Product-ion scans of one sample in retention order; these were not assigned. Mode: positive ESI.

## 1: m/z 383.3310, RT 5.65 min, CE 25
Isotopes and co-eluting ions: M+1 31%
strong (>30%): 383.3302
weak (<5%): 83.0640 131.0410 365.7512

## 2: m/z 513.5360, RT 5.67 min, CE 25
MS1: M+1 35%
strong (>30%): 256.2635 284.2949 513.5362
weak (<5%): 228.2319 312.3264

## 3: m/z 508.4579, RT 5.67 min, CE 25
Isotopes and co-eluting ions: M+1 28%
strong (>30%): 79.0953 84.4665 89.0602 94.5950 97.4832 98.6585 112.3900 133.0866 190.5743

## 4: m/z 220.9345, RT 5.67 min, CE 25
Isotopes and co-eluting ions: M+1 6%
strong (>30%): 90.9774
medium (5-30%): 97.4818 113.0653 142.2986 153.2227 214.4459

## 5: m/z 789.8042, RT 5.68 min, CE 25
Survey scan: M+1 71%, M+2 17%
strong (>30%): 184.0733 789.8010
medium (5-30%): 107.8770 123.0915 207.1605 208.1455 225.1710 512.2137 565.6420 715.7158

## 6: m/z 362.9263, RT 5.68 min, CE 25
strong (>30%): 90.9774 100.1235 104.0576 158.9641

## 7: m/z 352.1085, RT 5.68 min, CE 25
strong (>30%): 102.1281
medium (5-30%): 100.8534 255.1499

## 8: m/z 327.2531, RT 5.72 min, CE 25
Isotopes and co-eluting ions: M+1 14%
strong (>30%): 80.9488 89.0603 127.1117 327.2525
medium (5-30%): 133.0858 179.7913

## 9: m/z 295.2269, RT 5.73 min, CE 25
strong (>30%): 77.0829 81.0708 90.9771 119.0860 164.9203 238.8979 266.8930 277.2160 295.2260

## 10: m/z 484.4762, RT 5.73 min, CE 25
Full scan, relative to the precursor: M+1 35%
strong (>30%): 255.2322 256.2635 484.4728
weak (<5%): 188.9542

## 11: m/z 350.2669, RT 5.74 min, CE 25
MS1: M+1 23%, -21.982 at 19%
strong (>30%): 97.4808 304.2615 350.2656
medium (5-30%): 90.9772 124.7473 271.5091

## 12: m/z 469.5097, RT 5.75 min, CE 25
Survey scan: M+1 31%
strong (>30%): 212.2378 230.2480 240.2672 256.2634 284.2951 469.5086
medium (5-30%): 75.9524 89.0604 95.0517 163.1309

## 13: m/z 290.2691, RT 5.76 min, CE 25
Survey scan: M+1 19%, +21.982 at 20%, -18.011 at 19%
strong (>30%): 290.2678
medium (5-30%): 90.9772 103.9798 134.0527 150.8116 189.8259 242.2480

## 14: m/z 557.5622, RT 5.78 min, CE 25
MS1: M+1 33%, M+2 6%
strong (>30%): 256.2631 284.2953 312.3265
medium (5-30%): 90.1171 114.8769 219.1916

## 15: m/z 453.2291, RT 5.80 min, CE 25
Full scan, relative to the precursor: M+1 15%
strong (>30%): 102.1283
weak (<5%): 75.9026 133.0862 230.0227

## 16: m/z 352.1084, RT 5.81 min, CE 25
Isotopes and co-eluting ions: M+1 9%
strong (>30%): 102.1282
medium (5-30%): 76.0321 161.1531 335.1555

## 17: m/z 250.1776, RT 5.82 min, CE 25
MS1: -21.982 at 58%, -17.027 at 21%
strong (>30%): 250.1773
medium (5-30%): 166.9244 201.0585 241.9874

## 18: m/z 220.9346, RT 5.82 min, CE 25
strong (>30%): 90.9773
medium (5-30%): 170.1243

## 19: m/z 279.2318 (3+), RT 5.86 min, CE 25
strong (>30%): 80.9486 279.2309
medium (5-30%): 81.0704 95.0863 97.4835 109.1017 113.0966 121.1018 131.8835 133.1001 135.6225 141.1272 149.0244 155.0058 155.1431 170.5011 243.2118 261.2216 314.5436 394.4139 447.4116

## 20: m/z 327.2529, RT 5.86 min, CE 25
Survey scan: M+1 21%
strong (>30%): 81.0703 89.0605 95.0858 109.1017 127.1121 133.0862 165.1333 327.2513

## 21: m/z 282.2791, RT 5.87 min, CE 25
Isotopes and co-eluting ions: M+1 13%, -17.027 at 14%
strong (>30%): 97.4833 282.2788
medium (5-30%): 79.8116 102.1735 153.5613 195.6261 265.2524

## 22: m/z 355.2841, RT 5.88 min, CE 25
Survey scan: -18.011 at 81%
strong (>30%): 355.2837
medium (5-30%): 81.0709 90.9774 136.1068 144.0811 226.8611 260.7777

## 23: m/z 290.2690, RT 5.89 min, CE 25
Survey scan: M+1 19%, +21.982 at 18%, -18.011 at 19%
strong (>30%): 290.2680
medium (5-30%): 90.9771 199.0799 242.2491

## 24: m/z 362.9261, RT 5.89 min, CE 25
strong (>30%): 164.9204 189.2421 288.0179 341.2379

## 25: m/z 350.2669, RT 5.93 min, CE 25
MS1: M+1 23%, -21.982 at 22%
strong (>30%): 90.9774 304.2615 350.2659
medium (5-30%): 319.1725

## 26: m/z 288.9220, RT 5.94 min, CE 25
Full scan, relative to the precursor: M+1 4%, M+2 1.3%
strong (>30%): 90.9773 220.9348
weak (<5%): 94.7452 97.4807 101.4688 145.5984 238.8015

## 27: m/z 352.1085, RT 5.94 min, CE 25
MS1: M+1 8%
strong (>30%): 102.1283
weak (<5%): 105.0656 135.1637

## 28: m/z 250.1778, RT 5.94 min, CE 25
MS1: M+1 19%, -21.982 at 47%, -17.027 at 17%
strong (>30%): 250.1779
medium (5-30%): 102.0759 120.1481 175.0674 208.0967 241.9884

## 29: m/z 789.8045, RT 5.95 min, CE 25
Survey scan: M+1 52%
strong (>30%): 789.8007
medium (5-30%): 183.1553 184.0732 207.1604 208.1449 286.9273 513.4746 565.6396

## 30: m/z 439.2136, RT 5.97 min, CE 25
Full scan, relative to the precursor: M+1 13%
strong (>30%): 88.1127 102.1282
weak (<5%): 186.1972 249.1245

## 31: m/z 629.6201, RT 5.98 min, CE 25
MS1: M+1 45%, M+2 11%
strong (>30%): 256.2634 284.2946
medium (5-30%): 143.9587 168.2045 242.2227 312.3259 457.8396 522.2987

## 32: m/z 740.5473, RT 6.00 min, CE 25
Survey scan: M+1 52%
strong (>30%): 88.1127
weak (<5%): 219.7737 380.1335 729.8909

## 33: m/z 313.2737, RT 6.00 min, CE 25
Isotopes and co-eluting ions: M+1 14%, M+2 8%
strong (>30%): 109.1017 179.0485 313.2726

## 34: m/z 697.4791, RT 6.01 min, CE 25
strong (>30%): 119.0860 385.2965
medium (5-30%): 232.1815 256.9836 271.0599

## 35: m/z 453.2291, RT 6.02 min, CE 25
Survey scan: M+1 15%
strong (>30%): 102.1283
weak (<5%): 190.0226 295.2929

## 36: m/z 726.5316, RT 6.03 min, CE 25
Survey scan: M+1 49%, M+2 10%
strong (>30%): 119.0859 184.0738 398.4031 498.3713 551.8984
medium (5-30%): 75.8934 292.0788 702.8161

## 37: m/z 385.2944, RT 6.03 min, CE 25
strong (>30%): 81.0707 385.2915
medium (5-30%): 95.0862 362.2901

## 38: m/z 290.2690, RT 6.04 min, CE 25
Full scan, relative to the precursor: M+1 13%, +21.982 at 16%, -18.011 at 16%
strong (>30%): 290.2669
medium (5-30%): 90.9770 164.9196 242.2486

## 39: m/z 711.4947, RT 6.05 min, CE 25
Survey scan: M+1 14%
strong (>30%): 184.0734 389.0260 452.1764 499.7526 512.2028 691.9317
medium (5-30%): 124.0671 153.9084 308.9851

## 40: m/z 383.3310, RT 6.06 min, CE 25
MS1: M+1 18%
strong (>30%): 383.3304
medium (5-30%): 81.0703 82.0852 89.0101 237.9821

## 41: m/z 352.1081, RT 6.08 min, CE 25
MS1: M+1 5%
strong (>30%): 102.1283
medium (5-30%): 92.6206 97.4809 97.4865 142.6693 169.3028 263.3408 290.2473

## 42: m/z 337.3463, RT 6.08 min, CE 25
strong (>30%): 95.0861 337.3463
medium (5-30%): 80.9485 81.0705 84.0141 88.1127 97.1019 104.1190 108.0337 109.1017 216.7542

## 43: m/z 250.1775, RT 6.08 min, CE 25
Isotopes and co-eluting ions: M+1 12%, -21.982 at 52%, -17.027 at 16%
strong (>30%): 250.1785
medium (5-30%): 175.9773 209.0126 214.9303 241.9882

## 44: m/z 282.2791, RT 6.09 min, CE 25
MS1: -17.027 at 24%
strong (>30%): 97.4806 282.2787
medium (5-30%): 94.9629 139.5552 166.7168 187.9180

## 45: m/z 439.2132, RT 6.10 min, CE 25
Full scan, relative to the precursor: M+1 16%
strong (>30%): 88.1128 102.1283
medium (5-30%): 350.4196 390.6655

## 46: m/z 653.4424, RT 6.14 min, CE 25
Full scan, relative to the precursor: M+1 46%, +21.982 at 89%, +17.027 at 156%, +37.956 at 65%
strong (>30%): 119.0859
medium (5-30%): 97.4803
weak (<5%): 109.8082 120.1968 140.2728 165.5630 176.0108 217.8217

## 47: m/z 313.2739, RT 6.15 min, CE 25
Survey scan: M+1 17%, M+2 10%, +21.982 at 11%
strong (>30%): 95.0860 244.8700 271.2285 313.2724

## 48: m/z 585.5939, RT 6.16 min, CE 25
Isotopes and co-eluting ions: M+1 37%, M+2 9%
strong (>30%): 256.2637 284.2949 312.3263
weak (<5%): 132.9608 165.7950 432.4559 434.6556

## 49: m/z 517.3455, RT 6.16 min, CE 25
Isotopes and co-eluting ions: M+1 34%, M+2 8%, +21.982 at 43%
strong (>30%): 363.1708 419.2330
medium (5-30%): 146.9345 166.9371 230.7702 268.9521 307.1102 359.2567

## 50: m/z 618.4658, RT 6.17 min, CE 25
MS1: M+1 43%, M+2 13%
strong (>30%): 102.1281
medium (5-30%): 81.9883 98.0415 105.9442 169.0187 177.1466 241.2460 318.3888 334.2843 407.6610

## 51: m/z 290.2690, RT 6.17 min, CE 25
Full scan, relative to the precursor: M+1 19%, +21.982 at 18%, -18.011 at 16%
strong (>30%): 290.2678
medium (5-30%): 90.9771 242.2478 285.0009

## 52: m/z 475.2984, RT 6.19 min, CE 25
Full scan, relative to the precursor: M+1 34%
strong (>30%): 307.1092 363.1720
medium (5-30%): 238.2818 251.0463 289.8069 419.2334

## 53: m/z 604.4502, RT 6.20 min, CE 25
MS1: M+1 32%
strong (>30%): 88.1127
medium (5-30%): 80.9678 116.9074 124.0647 172.0664

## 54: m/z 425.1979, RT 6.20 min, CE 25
strong (>30%): 88.1126 90.9771 102.1287 220.9348
medium (5-30%): 259.1112

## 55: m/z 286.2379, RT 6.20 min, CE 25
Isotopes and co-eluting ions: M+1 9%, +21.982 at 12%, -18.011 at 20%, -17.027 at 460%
strong (>30%): 251.2011

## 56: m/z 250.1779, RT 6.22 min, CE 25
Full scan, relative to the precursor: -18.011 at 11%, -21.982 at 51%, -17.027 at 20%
strong (>30%): 250.1780
medium (5-30%): 82.0728 229.0521 241.9872

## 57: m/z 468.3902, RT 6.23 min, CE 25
strong (>30%): 212.2373 283.2632
medium (5-30%): 89.0604 230.2477 240.2679
weak (<5%): 114.9367 133.0862

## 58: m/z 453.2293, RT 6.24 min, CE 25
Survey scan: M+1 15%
strong (>30%): 102.1283
weak (<5%): 76.9638 173.9130 406.9787

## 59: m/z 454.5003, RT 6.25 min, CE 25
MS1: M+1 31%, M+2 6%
strong (>30%): 454.4987
medium (5-30%): 102.1284
weak (<5%): 93.9647 103.1317 378.3302

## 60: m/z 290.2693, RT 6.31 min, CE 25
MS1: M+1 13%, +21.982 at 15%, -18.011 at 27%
strong (>30%): 290.2678
medium (5-30%): 106.8762 215.9764 242.2478

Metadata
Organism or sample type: Homo sapiens
Acquired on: Thermo Q Exactive Orbitrap
Sample: genotype: STBD1 knockdown (shSTBD1); medium: DMEM with 10% fetal bovine serum; extract: methanol-chloroform lipid extraction; strain: RCC4; material: renal cancer cells; method: positive ion mode
Project: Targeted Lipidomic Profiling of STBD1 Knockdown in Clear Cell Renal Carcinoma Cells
